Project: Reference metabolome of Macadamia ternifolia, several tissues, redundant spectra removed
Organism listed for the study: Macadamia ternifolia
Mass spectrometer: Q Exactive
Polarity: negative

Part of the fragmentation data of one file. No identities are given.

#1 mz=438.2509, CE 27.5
128.0346|100  129.0382|3  309.2077|5

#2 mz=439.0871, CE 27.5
78.9580|40  96.9687|100  439.0861|3

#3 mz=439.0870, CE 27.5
78.9580|30  96.9687|100  439.0869|2

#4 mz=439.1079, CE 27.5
79.9563|8  96.9592|100  269.0825|2
439.1078|31

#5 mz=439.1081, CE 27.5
79.9563|2  96.9592|100  439.1080|23

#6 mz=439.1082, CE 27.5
79.9563|21  96.9592|100  110.9749|2
141.9572|2  439.1103|54

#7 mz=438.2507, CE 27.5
102.0552|3  128.0347|100  129.0381|3
146.0454|3  309.2079|4

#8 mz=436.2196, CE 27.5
59.0127|18  60.0160|4  61.0168|4
61.9872|100  71.0127|3  108.0446|3
152.0345|2  274.1172|3

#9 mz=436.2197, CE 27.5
59.0127|31  60.0160|5  61.0169|6
61.9872|100  137.0239|2  151.0032|7
151.0396|11  152.0065|4  152.0429|7
303.0517|2  304.0553|6

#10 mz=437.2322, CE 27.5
59.0126|46  61.9873|16  78.9581|25
88.9874|16  92.8822|13  96.9592|18
106.9382|12  128.0346|100  166.1987|12
184.0403|22  185.0454|23  201.1132|24
211.9977|15  234.0417|14  410.2054|50

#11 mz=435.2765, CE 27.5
59.0127|6  72.9921|6  78.9580|9
97.0650|7  121.0287|15  125.0601|39
143.0709|75  145.0290|26  152.9955|13
165.1282|7  247.2073|8  271.2284|8
291.1975|58  292.2001|6  309.2080|100
310.2112|12  417.2655|11  435.2787|19

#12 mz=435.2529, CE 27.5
78.9580|46  96.9687|6  152.9953|100
171.0059|4  435.2527|10

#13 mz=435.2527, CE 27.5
78.9579|45  96.9686|6  152.9953|100
171.0060|5  435.2526|10

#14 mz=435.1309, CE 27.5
59.0127|7  71.0127|11  85.0284|4
93.0337|23  101.0236|9  108.0447|6
113.0234|4  123.0444|88  124.0477|3
133.0289|3  137.0238|53  151.0395|6
152.0345|5  153.0552|72  154.0586|4
281.0674|100  282.0708|8  435.1358|13

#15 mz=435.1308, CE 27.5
59.0119|7  61.9864|3  65.0377|4
107.0494|8  108.0209|5  109.0287|15
125.0237|7  137.0238|2  149.9955|5
151.0395|100  152.0428|5  163.0395|5
168.0061|7  257.0460|26  272.0697|13
273.0775|35  274.0806|3  341.0666|4

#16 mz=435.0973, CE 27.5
59.0127|3  71.0127|5  78.9849|3
79.9563|4  80.9641|30  94.9799|8
125.0237|4  135.0446|5  152.9858|3
164.9859|6  225.0074|8  229.0142|5
258.0174|10  259.0247|4  272.0334|10
273.0408|15  299.0460|4  435.0964|100

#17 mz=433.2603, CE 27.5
59.0127|19  78.9580|41  96.9688|5
117.0337|3  133.0288|19  134.0362|2
135.0445|8  145.0290|3  152.9953|69
161.0240|100  162.0271|5  171.0056|4
179.0343|2  271.2285|10  415.2488|3
433.2588|46

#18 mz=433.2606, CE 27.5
59.0127|10  78.9580|60  96.9686|6
97.0652|3  125.0601|12  143.0708|22
152.9953|100  171.0059|4  209.1181|7
245.1918|3  289.1816|8  307.1923|10

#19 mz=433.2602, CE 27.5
59.0127|9  117.0338|16  119.0495|8
145.0289|100  146.0324|5  152.9953|2
163.0397|5  287.2236|10  433.2609|32

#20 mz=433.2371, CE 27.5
78.9579|53  96.9687|6  152.9953|100
171.0060|4  433.2372|9

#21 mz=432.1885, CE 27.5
59.0127|100  60.0161|8  61.9872|61
71.0127|8  85.0284|2  89.0234|4
101.0234|4  113.0237|2  161.0451|3
253.1814|4  372.2127|5

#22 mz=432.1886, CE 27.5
59.0127|69  60.0161|5  61.9872|100
71.0127|6  85.0286|2  89.0233|3
101.0234|4  113.0236|3  161.0451|4
271.0618|4  372.2117|7

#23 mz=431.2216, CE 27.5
78.9580|67  96.9687|6  152.9954|100
171.0062|3  431.2213|15

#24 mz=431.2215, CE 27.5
78.9580|50  96.9687|7  152.9954|100
171.0061|4  431.2211|7

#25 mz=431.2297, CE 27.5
55.0177|2  59.0127|100  71.0127|21
73.0284|8  83.0128|4  85.0285|11
89.0234|3  99.0079|4  101.0235|28
113.0236|10  159.0297|2  161.0451|14
371.2082|42  372.2121|5

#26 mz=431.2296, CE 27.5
59.0127|100  71.0127|3  101.0234|2
371.2083|5

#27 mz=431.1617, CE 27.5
58.0287|4  59.0126|3  74.0236|10
86.0237|4  99.0555|7  128.0346|26
143.0457|39  146.0456|3  160.0069|10
177.0335|4  179.0460|8  210.0884|8
254.0789|9  272.0897|15  288.0675|7
306.0774|100  307.0802|6  404.1500|7

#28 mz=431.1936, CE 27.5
59.0126|29  71.0128|16  74.0236|15
89.0234|17  99.0555|14  128.0347|39
139.0031|9  143.0456|57  153.0190|19
154.0267|10  160.0068|15  168.0425|10
169.0505|19  179.0560|10  210.0890|10
254.0790|10  272.0895|18  306.0772|100

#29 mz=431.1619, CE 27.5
59.0127|6  74.0237|12  86.0237|5
99.0555|11  117.0550|5  128.0347|34
143.0456|50  146.0454|4  160.0070|14
177.0338|5  179.0455|10  210.0884|12
254.0787|10  272.0893|17  288.0672|6
306.0774|100  307.0797|7  404.1507|9

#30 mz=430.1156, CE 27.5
59.0127|82  71.0127|17  89.0234|14
93.0336|33  136.0160|18  137.0238|100
151.0395|16  179.0347|89  192.0791|31
194.0584|26  207.1028|13  209.0458|26
209.0811|13  239.0564|84  268.0383|45
269.0458|13  269.1030|18  299.0777|26

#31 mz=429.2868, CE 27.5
59.0127|100  91.0390|2  96.9592|2
152.9954|2  295.2287|13

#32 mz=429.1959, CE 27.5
99.9248|5  100.9326|3  115.9199|100
116.9200|5  116.9278|6  117.0337|7
145.0289|16  172.9545|7  221.0820|7
222.0892|2  429.2012|6

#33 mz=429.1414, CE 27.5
59.0127|3  108.0208|30  123.0445|13
152.0110|45  167.0345|100  168.0378|5

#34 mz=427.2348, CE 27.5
59.0128|3  71.0127|20  72.9920|4
109.0285|2  115.0029|4  133.0135|2
137.0238|2  195.1388|5  293.2132|23
294.2166|3  311.2237|100  312.2271|11
325.2185|3  369.2075|5  383.2606|3
409.2363|4

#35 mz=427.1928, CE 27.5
59.0127|100  71.0129|56  73.0284|19
75.0075|17  89.0236|37  93.0336|28
96.9592|73  98.9552|25  101.0239|17
109.0287|35  113.0239|41  123.0084|24
125.0239|32  137.0238|92  139.0396|16
265.1079|23  305.0665|29  427.1988|59

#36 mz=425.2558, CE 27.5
59.0127|100  71.0127|4  291.1974|8
309.2080|20  310.2119|2

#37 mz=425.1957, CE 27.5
59.0127|48  71.0127|26  78.9578|15
79.9561|12  83.0125|10  85.0283|9
89.0234|15  96.9591|60  101.0234|10
113.0237|11  137.0240|16  191.0352|10
191.0559|8  203.0349|11  203.1286|44
263.0560|30  328.0569|18  425.1968|100

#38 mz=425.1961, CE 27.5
59.0127|4  71.0127|2  79.9563|8
96.9592|100  177.0190|2  300.1008|4
315.1249|2

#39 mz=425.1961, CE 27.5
59.0127|20  71.0127|15  79.9563|6
85.0286|6  87.0078|4  89.0236|9
96.9592|100  101.0235|10  113.0236|6
125.0241|5  161.0458|4  177.0192|30
191.0560|6  241.0025|6  330.0385|9
345.0620|6  365.2185|4  425.1969|39

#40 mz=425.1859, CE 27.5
59.0128|4  61.9871|9  75.0076|4
78.9580|49  96.9592|83  96.9687|100
129.0915|4  185.1181|5  197.1186|5
209.1172|4  253.0766|4  283.0870|7
295.0874|8  327.2185|12  347.1563|11
365.1653|26  407.1771|8  425.1858|4

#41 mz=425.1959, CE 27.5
59.0126|30  61.9870|13  71.0128|23
75.0077|19  85.0286|10  96.0084|16
96.9592|100  101.0236|15  113.0235|15
134.0366|13  147.0449|16  149.0603|13
188.0715|50  206.0835|9  241.0027|63
245.0469|12  328.0595|40  425.1975|67

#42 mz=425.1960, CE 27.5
59.0126|29  71.0126|42  79.9563|9
89.0237|10  96.9591|54  101.0235|12
117.0550|13  117.9720|19  128.0343|11
181.0869|25  188.0715|42  316.6720|9
386.7336|11  425.1962|100

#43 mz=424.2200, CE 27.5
59.0127|100  61.9872|27

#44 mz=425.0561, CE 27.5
79.9563|5  96.9592|100  425.0558|33

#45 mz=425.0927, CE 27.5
79.9563|7  96.9592|100  300.1010|4
315.1244|3  425.0923|44

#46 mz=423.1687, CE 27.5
71.0127|2  78.9580|53  79.9562|2
96.9592|64  96.9687|100  307.1908|3
325.2039|4  326.0687|3  354.1006|9
363.1490|4

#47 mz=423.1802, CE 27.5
59.0127|93  61.9873|16  71.0127|72
73.0284|24  85.0284|44  89.0234|38
96.9594|26  99.0078|13  101.0236|63
113.0238|37  119.0343|19  125.0968|20
161.0455|32  187.0970|17  243.0843|15
261.0417|19  285.0421|16  423.1811|100

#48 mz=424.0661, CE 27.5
59.0126|3  76.0181|2  78.9580|28
96.9595|8  96.9686|54  118.0291|24
146.0242|100  147.0277|5  424.0633|2

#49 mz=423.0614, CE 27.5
59.0127|7  78.9580|19  79.9563|6
96.9594|9  96.9687|57  111.0078|5
118.0291|15  119.0495|56  135.0445|7
146.0242|100  163.0397|28  181.0504|11
199.0069|29  215.0019|15  217.0520|5
261.0078|10  343.1041|5  423.0598|90

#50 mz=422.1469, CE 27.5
59.0127|14  71.0127|11  85.0285|3
89.0234|11  101.0236|8  113.0236|5
118.0291|5  119.0342|5  135.0081|9
146.0242|9  147.0320|66  153.0192|3
162.0192|100  163.0230|5  179.0558|3
215.0716|4  291.1823|6  297.0624|3

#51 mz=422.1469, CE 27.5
59.0127|16  71.0127|12  89.0234|14
96.9591|3  101.0235|5  113.0236|6
118.0292|3  119.0343|5  135.0082|10
146.0244|6  147.0321|29  153.0189|5
161.0115|5  162.0193|100  163.0228|4
179.0558|3  215.0713|3  297.0622|6

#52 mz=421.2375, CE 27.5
59.0127|12  61.9871|4  68.9793|3
72.0924|3  72.9918|3  78.9581|5
83.0043|4  88.9871|15  96.9591|5
97.0285|4  111.0076|5  121.0288|100
122.0321|38  262.1194|5  406.2587|4
406.7056|4  421.2336|4

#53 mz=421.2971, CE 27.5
59.0126|3  72.9919|4  78.9580|5
97.0649|4  99.0806|8  125.0601|36
127.0755|4  143.0708|58  145.0864|30
152.9953|5  171.0061|3  195.1388|16
277.2177|12  293.2131|55  294.2170|6
295.2285|100  296.2315|10  421.2976|14

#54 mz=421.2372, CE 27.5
78.9580|49  96.9687|6  152.9953|100
171.0061|4  421.2365|8

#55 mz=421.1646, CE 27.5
59.0127|100  61.9872|10  71.0127|34
85.0284|8  87.0075|8  89.0235|16
96.9591|10  101.0234|13  113.0236|9
119.0345|9  137.0236|10  155.1068|8
161.0455|9  162.0195|8  215.0720|10
242.0827|18  361.1496|8  421.1624|67

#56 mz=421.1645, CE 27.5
59.0126|17  71.0127|9  89.0232|7
96.9592|8  101.0237|5  123.0081|29
124.0159|16  125.0238|8  177.0552|20
203.0709|6  208.9906|10  220.0747|5
221.0816|10  259.1548|9  317.0133|14
383.1364|23  404.0467|12  421.1635|100

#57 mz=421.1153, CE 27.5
59.0127|6  61.9872|2  78.9580|7
81.0336|3  95.0130|3  96.9687|2
107.0130|2  121.0286|2  123.0081|2
125.0237|7  137.0239|3  149.9953|73
151.0034|10  313.0573|100  314.0608|9

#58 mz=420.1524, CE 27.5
59.0126|3  61.9872|100

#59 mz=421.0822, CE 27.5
59.0126|2  71.0127|7  78.9849|5
79.9563|7  80.9641|51  85.0285|3
94.9799|13  106.9798|3  121.0288|7
122.9751|2  134.9753|4  148.9909|4
152.9860|5  164.9861|8  206.9971|2
225.0077|10  299.0452|5  421.0821|100

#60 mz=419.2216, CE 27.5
59.0129|88  61.9872|76  71.0126|17
78.9581|29  86.0333|20  96.9591|100
125.0869|19  152.9171|32  194.9285|55
212.1883|18  262.8553|20  333.0229|19
359.0488|34

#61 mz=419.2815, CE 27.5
72.9920|5  97.0649|6  125.0601|47
126.0635|2  143.0708|75  144.0742|3
195.1389|9  223.1342|7  275.2024|5
293.2131|100  294.2163|12  419.2812|11

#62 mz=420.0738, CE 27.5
125.0238|28  137.0237|15  165.0189|13
184.0400|12  197.0479|18  198.0558|49
199.0399|10  226.0509|100  227.0349|14
238.0510|13  254.0461|28  269.0819|9
293.0828|11  296.0930|10  334.0746|10
364.0838|17  392.0790|10  420.0737|94

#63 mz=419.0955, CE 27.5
59.0127|4  61.9872|100  71.0128|2
89.0233|2  161.0113|15  176.0349|13

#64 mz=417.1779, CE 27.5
59.0127|100  71.0127|30  73.0283|4
83.0129|2  85.0284|7  89.0234|30
99.0081|2  101.0235|19  113.0236|16
119.0342|14  143.0344|4  159.0297|2
161.0451|31  177.0915|4  179.0559|11
357.1560|46  358.1589|5  417.1772|3

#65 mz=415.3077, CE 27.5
59.0127|100  117.0340|2  145.0286|2

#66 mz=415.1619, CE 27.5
59.0127|7  71.0127|4  89.0235|2
101.0235|3  123.0445|69  124.0477|2
153.0552|100  154.0585|4  297.0987|3
315.1094|3  357.1208|2  415.1615|3

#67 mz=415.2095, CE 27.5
59.0126|4  61.9872|100  99.0441|5
227.1291|10  229.1447|5  307.1925|4
325.2027|8

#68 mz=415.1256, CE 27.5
57.0334|5  83.0492|3  125.0237|100
125.0600|16  126.0269|3  149.0239|7
253.0722|44  254.0756|4  415.1258|3

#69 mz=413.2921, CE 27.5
59.0127|100

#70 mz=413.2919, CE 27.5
59.0127|100

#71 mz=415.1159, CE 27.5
108.0447|2  109.0287|32  118.0291|10
134.0241|31  226.0511|100  227.0545|8
253.0623|27  254.0650|2  388.1049|9
415.1157|42

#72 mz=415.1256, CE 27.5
106.0414|4  108.0208|21  109.0290|4
123.0081|13  123.0443|8  124.0162|9
134.0368|16  149.0603|9  150.0319|5
152.0110|24  167.0347|49  177.0554|8
178.0270|14  193.0506|100  194.0543|6
221.0822|4  383.1359|4  415.1254|7

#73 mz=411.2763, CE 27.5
59.0127|100

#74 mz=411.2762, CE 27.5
59.0127|100  152.9954|3
